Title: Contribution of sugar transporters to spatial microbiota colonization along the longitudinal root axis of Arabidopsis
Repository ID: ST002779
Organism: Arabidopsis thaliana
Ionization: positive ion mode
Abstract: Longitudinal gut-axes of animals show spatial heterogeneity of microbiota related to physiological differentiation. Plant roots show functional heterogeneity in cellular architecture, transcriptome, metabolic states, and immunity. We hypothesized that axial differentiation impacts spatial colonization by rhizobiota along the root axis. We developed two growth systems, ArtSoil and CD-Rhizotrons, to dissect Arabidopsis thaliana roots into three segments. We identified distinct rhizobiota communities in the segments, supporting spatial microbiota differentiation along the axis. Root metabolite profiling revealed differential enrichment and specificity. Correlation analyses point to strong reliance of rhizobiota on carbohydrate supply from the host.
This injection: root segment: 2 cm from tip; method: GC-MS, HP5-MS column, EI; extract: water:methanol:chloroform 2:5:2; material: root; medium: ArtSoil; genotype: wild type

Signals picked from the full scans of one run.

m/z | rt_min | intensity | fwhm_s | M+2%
133.049 | 14.98 | 2.4e4 | 2 | -
219.114 | 14.98 | 2.3e4 | 1 | -
435.195 | 14.98 | 4.2e4 | 1 | 22
189.081 | 14.98 | 2.5e4 | 2 | -
221.088 | 15.00 | 2.5e4 | 3 | 15
281.056 | 15.00 | 6.1e4 | 2 | 17
503.116 | 15.00 | 3.2e4 | 2 | 38
429.095 | 15.00 | 2.7e4 | 2 | 30
341.024 | 15.00 | 2.4e4 | 2 | 22
217.110 | 15.21 | 2.5e4 | 2 | -
204.103 | 15.22 | 8.9e4 | 2 | 8
191.095 | 15.22 | 5.7e4 | 2 | 8
293.198 | 15.31 | 2.7e4 | 2 | 7
117.039 | 15.33 | 2.3e4 | 2 | 6
73.048 | 15.43 | 1.2e5 | 2 | -
292.139 | 15.43 | 7.3e4 | 2 | 14
217.111 | 15.43 | 4.3e4 | 2 | 11
319.163 | 15.43 | 3.9e4 | 2 | 15
305.146 | 15.43 | 2.6e4 | 2 | 24
333.143 | 15.43 | 2.4e4 | 2 | 15
201.134 | 15.51 | 2.7e4 | 2 | -
185.103 | 15.51 | 2.3e4 | 2 | -
117.039 | 15.51 | 6.1e5 | 2 | 4
313.262 | 15.51 | 3.9e5 | 2 | 6
75.028 | 15.51 | 3.2e5 | 2 | -
73.049 | 15.51 | 3.1e5 | 2 | -
129.039 | 15.51 | 2.4e5 | 2 | -
145.071 | 15.51 | 5.3e4 | 2 | -
131.053 | 15.51 | 5.3e4 | 2 | -
328.285 | 15.51 | 3.7e4 | 2 | 6
132.062 | 15.51 | 3.6e4 | 2 | -
331.272 | 15.51 | 3.6e4 | 2 | 7
361.173 | 15.52 | 3.0e4 | 2 | 18
259.122 | 15.83 | 1.0e5 | 4 | -
189.091 | 15.83 | 4.7e4 | 2 | -
258.123 | 15.87 | 3.5e5 | 2 | -
73.048 | 15.87 | 2.0e5 | 2 | -
159.071 | 15.87 | 1.3e5 | 2 | 2
243.099 | 15.87 | 1.1e5 | 2 | 6
129.059 | 15.87 | 3.9e4 | 2 | -
